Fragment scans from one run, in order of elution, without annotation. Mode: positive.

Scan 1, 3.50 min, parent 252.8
87.3 3
97.9 29
122.9 22
135.0 25
135.8 15
137.9 7
155.1 31
156.9 20
160.9 20
162.1 38
166.3 26
168.9 23
174.9 27
176.8 32
181.8 22
184.8 21
194.8 17
198.4 21
198.8 100
199.8 21
200.8 24
201.8 19
212.8 23
216.8 20
217.8 29
218.8 22
230.8 24
234.8 83
234.9 11
235.8 27
235.8 15
236.1 18
252.8 38
252.8 28

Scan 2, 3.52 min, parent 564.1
57.2 35
73.0 47
133.0 100
133.1 15
149.9 4
177.0 47
198.9 39
232.8 36
262.0 27
294.9 24
296.0 49
312.9 11
321.1 22
325.7 25
370.7 20
374.9 25
388.7 29
396.7 32
401.7 41
404.2 19
425.6 25
431.6 35
455.8 11
476.6 37
500.6 29
501.5 31
509.9 25

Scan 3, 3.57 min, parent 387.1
57.5 10
76.6 10
102.5 20
147.6 10
149.2 21
151.7 17
161.0 15
178.0 20
190.9 13
198.5 18
203.6 12
204.8 14
205.0 100
205.4 14
206.0 20
207.0 16
235.0 11
239.8 24
241.0 21
242.8 20
243.7 22
254.8 20
280.5 18
282.7 19
283.0 21
290.7 17
292.3 23
299.0 9
312.2 20
314.7 18
323.1 19
325.0 18
344.7 22
350.7 18
356.7 16
357.2 27

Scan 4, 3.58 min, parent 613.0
115.0 11
115.0 4
133.9 12
155.0 13
177.0 11
237.9 15
314.4 2
350.8 13
381.6 8
388.6 11
392.6 7
442.2 1
442.7 8
450.1 13
450.6 12
451.2 7
458.6 11
462.6 11
467.5 7
480.7 10
495.1 11
506.6 8
541.1 9
548.9 10
557.2 5
564.5 4
568.6 5
579.6 7
595.4 4
603.8 5
603.9 4
613.0 100
613.1 6

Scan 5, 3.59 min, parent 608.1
106.7 91
106.8 26
132.0 84
133.0 66
175.0 29
177.0 79
184.0 86
219.0 66
227.0 83
236.0 53
256.8 57
283.0 52
285.1 31
289.0 64
302.0 28
337.9 88
386.0 100
390.6 55
426.8 50
428.8 64
430.1 55
430.8 48
440.0 78
470.6 45
470.7 72
512.6 26
517.6 55
524.6 36
530.5 45
531.5 55
532.2 97
539.0 31
563.6 88
590.1 19
591.0 64

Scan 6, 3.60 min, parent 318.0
121.0 39
133.5 37
158.5 41
190.1 35
192.8 51
198.9 39
204.8 26
205.0 60
206.8 28
211.3 17
214.8 32
215.9 32
218.8 32
224.7 20
225.0 30
256.1 27
258.8 37
260.7 17
265.3 34
273.7 44
289.3 33
293.5 33
296.8 41
300.9 33
301.1 12
304.8 40
314.7 22
315.3 12
315.5 38
316.0 39
318.1 100

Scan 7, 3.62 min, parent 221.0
87.1 26
110.9 27
116.9 47
120.5 5
122.9 30
134.9 100
134.9 15
138.0 36
138.9 44
152.9 27
154.8 34
163.0 35
170.9 37
170.9 50
176.9 41
194.8 41
210.8 28
215.0 42

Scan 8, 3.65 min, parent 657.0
112.1 6
114.2 3
214.2 12
216.5 3
221.0 5
285.1 1
312.0 5
328.0 6
329.0 8
357.9 6
368.8 6
395.9 7
407.3 8
422.7 9
443.2 13
483.2 5
490.7 3
491.9 8
510.9 8
514.5 6
518.6 6
521.5 6
535.2 3
554.8 2
555.5 8
564.5 5
568.0 9
573.6 4
577.4 2
595.4 8
620.3 2
631.4 7
639.6 5
656.8 3
657.0 100
657.1 5

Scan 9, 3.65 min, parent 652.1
63.2 53
91.8 18
133.0 100
134.0 46
134.9 34
135.0 53
139.6 5
140.0 20
165.6 36
175.0 55
176.0 38
177.0 57
220.9 44
262.1 38
265.0 52
298.0 19
342.6 16
353.0 32
382.2 59
438.6 20
438.7 55
454.5 57
473.0 24
478.4 31
484.6 21
497.8 29
581.4 15
597.4 21
599.9 31
604.4 41
635.0 40
650.0 21

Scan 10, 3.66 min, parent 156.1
57.2 11
61.0 47
71.7 26
88.9 99
88.9 7
90.4 23
94.6 13
97.9 57
106.9 49
107.1 13
115.9 48
115.9 26
116.9 50
118.9 41
120.9 49
124.9 47
133.8 17
133.9 100
133.9 11
134.0 27
134.0 43
134.1 25
134.5 11
134.9 50
136.9 34
138.9 33
142.9 93
143.4 39
143.9 46
152.9 25
153.9 28

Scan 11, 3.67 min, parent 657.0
79.8 25
134.0 10
177.0 13
178.0 26
183.4 13
296.7 24
346.0 25
347.9 24
428.6 13
432.6 24
439.1 44
461.2 27
476.6 22
514.9 35
515.2 22
516.7 25
526.5 25
528.7 15
540.0 26
552.6 17
563.5 22
565.7 27
569.7 15
578.9 22
584.7 22
586.4 22
586.5 22
592.5 20
615.6 28
618.4 17
619.6 13
654.8 28
657.0 100
657.1 7

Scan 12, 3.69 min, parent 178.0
47.5 45
48.7 48
50.2 56
88.7 5
98.3 49
101.1 42
103.4 25
115.9 47
116.3 19
116.9 40
118.9 47
128.9 28
130.9 40
133.0 48
134.9 100
138.9 28
140.9 28
158.9 47
158.9 38
170.9 48

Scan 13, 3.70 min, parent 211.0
73.4 37
95.0 23
104.9 19
106.7 20
106.9 68
118.6 13
124.9 41
125.9 24
131.9 28
133.9 100
134.9 24
135.7 17
136.9 33
140.9 73
141.9 33
142.9 43
143.9 38
147.2 23
150.4 15
150.9 27
154.1 29
156.0 33
158.9 24
158.9 28
162.2 10
166.9 33
168.9 19
174.9 21
174.9 27
176.0 43
181.8 33
183.0 24
186.9 32
194.0 24
195.0 28
197.9 19

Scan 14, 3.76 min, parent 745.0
133.0 40
344.0 31
463.7 24
547.5 32
552.5 20
566.5 39
581.5 15
614.9 41
666.4 19
684.3 22
695.7 15
745.0 100
745.1 22
745.1 38
745.2 20

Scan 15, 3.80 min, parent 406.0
144.0 11
177.0 8
178.0 9
208.0 7
209.0 8
220.9 8
234.0 7
237.4 10
240.1 8
263.0 8
284.8 10
286.3 7
288.2 8
294.8 9
298.1 7
300.7 8
300.8 8
307.0 7
318.7 11
320.7 7
321.5 10
321.7 13
332.2 10
341.1 9
344.7 8
350.0 10
357.7 8
363.7 9
381.0 9
389.7 9
403.0 7
403.5 7
404.0 10
406.0 8
406.0 100
406.1 11

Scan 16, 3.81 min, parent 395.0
55.7 18
102.0 26
133.0 27
142.0 27
144.0 100
147.0 24
175.0 15
177.0 26
186.9 28
192.5 13
202.0 20
235.5 29
245.3 26
265.0 19
270.7 27
276.8 24
276.9 19
290.8 27
296.8 24
301.8 23
314.0 27
320.7 20
322.0 21
324.7 24
329.7 25
331.0 22
337.7 21
338.7 33
340.7 15
342.7 17
347.0 32
354.7 19
359.2 20
359.7 21
364.9 21
377.7 20

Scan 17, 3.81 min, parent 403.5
133.0 78
144.0 76
148.0 53
177.0 53
195.0 64
211.0 45
214.9 67
218.1 79
221.0 78
221.0 62
223.0 60
226.8 78
226.9 64
232.8 55
235.8 47
240.8 57
253.8 52
261.0 55
290.7 81
296.7 53
300.8 66
300.9 83
311.3 59
318.7 69
319.7 60
340.9 47
346.7 47
346.9 41
362.7 100
366.7 64
373.0 53
373.7 62
378.8 81
401.1 55
402.0 88

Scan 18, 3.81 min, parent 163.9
83.9 44
94.0 36
94.8 53
101.0 46
106.9 38
107.0 36
110.0 30
113.9 31
113.9 33
115.9 49
116.0 15
122.0 28
123.0 43
124.9 38
125.9 31
129.9 32
133.0 34
133.9 100
134.9 36
137.0 26
142.9 76
152.9 32
153.3 12
156.0 28

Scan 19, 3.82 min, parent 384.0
47.1 55
96.0 52
99.0 36
102.9 32
123.0 35
127.0 46
133.0 63
147.5 32
159.0 44
167.9 43
183.0 40
193.5 36
202.8 43
204.0 49
205.0 100
205.0 64
238.6 50
252.5 37
269.0 39
269.1 32
280.9 60
290.8 33
291.8 39
307.8 41
315.8 53
315.8 54
316.7 58
320.8 32
323.3 40
324.8 40
333.6 44
333.8 40
337.2 52
349.2 52
370.7 49
384.0 57

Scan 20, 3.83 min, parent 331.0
99.6 25
111.2 17
125.7 20
135.0 21
159.0 27
166.0 11
167.9 25
170.6 3
177.1 7
179.8 18
209.9 23
223.9 7
233.8 22
242.1 11
251.8 30
258.8 22
262.8 26
292.8 22
308.7 21
328.6 6
330.7 12
331.0 100

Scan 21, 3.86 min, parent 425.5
77.9 21
88.3 84
102.0 93
133.0 66
155.0 74
158.0 78
166.0 76
192.0 45
205.0 69
205.9 69
252.5 53
252.7 21
287.0 17
292.8 50
295.0 74
299.0 48
304.8 57
317.9 64
320.7 100
321.0 76
321.7 60
323.7 97
327.7 69
331.2 78
337.8 69
346.0 55
362.7 64
365.9 34
370.8 41
377.0 59
378.2 69
380.7 38
384.6 17
390.6 72
396.9 66

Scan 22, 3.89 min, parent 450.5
88.0 22
133.0 35
134.0 19
144.0 29
166.0 23
176.0 20
177.0 21
190.1 18
243.8 21
262.8 17
273.0 14
284.0 14
302.8 21
311.7 21
316.3 26
318.0 18
327.0 15
332.9 20
342.2 22
354.7 17
357.7 32
361.7 22
363.2 23
364.3 21
375.7 14
378.2 22
382.2 18
386.6 16
387.6 21
389.6 41
396.6 25
438.4 15
443.1 16
447.5 14
448.2 16
450.5 100

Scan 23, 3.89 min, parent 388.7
128.2 31
145.0 25
148.7 33
148.9 37
153.0 31
178.0 28
198.0 33
205.0 100
207.0 27
213.7 26
230.8 40
253.4 46
265.0 31
269.8 31
274.8 31
279.0 28
289.5 37
290.7 25
299.7 35
301.8 42
307.9 26
313.0 26
318.6 26
321.7 25
323.2 31
324.9 25
336.2 38
336.7 30
336.8 25
341.9 25
350.0 33
357.9 35
370.7 37
387.0 29
389.0 33
389.0 36

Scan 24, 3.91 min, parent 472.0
98.7 11
133.0 16
144.0 35
157.0 8
166.0 9
179.0 12
188.0 9
188.5 9
210.0 11
230.0 11
288.8 8
305.0 9
321.7 9
327.0 9
331.0 12
336.9 19
338.6 9
340.7 13
350.7 9
350.8 14
358.4 9
363.9 12
393.2 9
394.8 10
401.1 8
407.2 9
409.6 8
413.1 9
419.6 10
425.1 12
426.8 10
428.1 14
469.0 11
469.5 8
470.5 11
472.0 100

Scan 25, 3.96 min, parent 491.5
108.7 74
133.0 51
200.8 38
237.0 55
280.8 41
283.0 65
341.0 51
342.7 62
350.7 62
353.0 62
363.0 58
370.7 66
378.7 55
379.5 45
382.0 49
384.2 49
389.6 43
414.7 47
418.3 73
428.6 43
429.6 45
430.6 39
430.7 51
432.6 54
432.6 50
434.3 42
434.9 53
452.6 65
457.0 70
466.6 47
468.6 43
472.0 42
474.0 54
488.9 51
489.0 100
491.7 41

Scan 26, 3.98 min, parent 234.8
45.8 44
71.6 21
74.3 28
107.0 27
131.9 26
136.9 13
138.9 25
140.9 27
141.0 29
142.0 25
144.0 16
147.0 23
148.9 19
150.9 26
152.8 19
153.2 21
155.0 33
158.8 13
159.0 26
164.6 17
168.8 32
172.1 14
176.0 27
186.1 35
190.6 15
198.8 33
208.8 30
210.8 22
212.8 17
214.8 26
216.8 23
218.8 31
234.8 100

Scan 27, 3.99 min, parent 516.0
116.0 39
133.0 35
144.0 30
145.0 37
166.0 37
177.0 27
184.0 29
188.0 30
188.5 34
210.0 33
221.5 37
276.5 28
305.0 32
309.0 29
309.0 22
333.7 35
340.7 25
345.1 25
369.4 34
385.0 32
388.2 24
412.7 28
415.6 31
416.0 25
421.0 25
427.0 22
430.6 25
437.9 32
446.7 29
448.8 26
451.6 32
452.6 35
466.6 25
513.0 27
513.5 25
516.0 100

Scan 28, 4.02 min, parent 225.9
81.0 38
101.3 31
101.9 44
104.9 49
107.0 34
108.0 37
114.9 55
116.9 71
117.3 31
120.9 41
122.9 35
123.0 50
126.9 36
131.0 35
132.9 36
134.0 40
138.9 100
138.9 31
140.9 40
148.9 34
148.9 42
149.0 41
150.0 97
152.0 28
156.9 87
156.9 31
164.8 55
166.9 46
166.9 27
167.8 35
174.9 18
184.9 27
194.0 30
195.0 38
197.0 38
204.9 35

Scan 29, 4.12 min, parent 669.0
133.0 50
151.0 22
239.0 16
427.9 28
461.2 38
462.5 38
469.5 14
473.1 36
485.1 34
485.6 53
495.1 35
496.5 35
510.0 22
511.0 22
517.0 27
527.8 45
528.5 28
529.9 9
532.5 29
534.6 12
572.9 46
624.4 24
669.0 100
669.1 22
669.4 35

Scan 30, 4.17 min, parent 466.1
93.3 50
108.5 39
131.0 36
145.0 37
157.0 36
159.0 41
161.0 42
163.2 43
185.0 38
185.1 43
189.1 36
210.0 39
212.0 55
214.0 43
225.0 35
225.6 36
226.0 36
227.0 43
241.1 44
257.8 42
284.7 35
287.8 61
295.7 39
309.1 45
320.1 39
326.8 40
335.9 37
337.1 71
338.1 70
341.1 40
368.7 47
372.6 42
388.7 60
394.1 46
412.1 100
412.8 36

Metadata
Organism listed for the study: Bryozoans and Tunicates
Mass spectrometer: maXis
Preparation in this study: Extracted with ethyl acetate and methanol; UPLC-MS/MS on a Bruker maXis qTOF.
Study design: Benthic interaction samples (mostly bryozoans and tunicates) were collected from ARMS plates in Moorea.
Sample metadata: method: UPLC-MS/MS qTOF maXis; extract: ethyl acetate and methanol; setting: ARMS plates, Moorea, Pacific Ocean
Data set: Moorea Interactions 2014 UPLC-MS/MS qTOF Maxis
Accession: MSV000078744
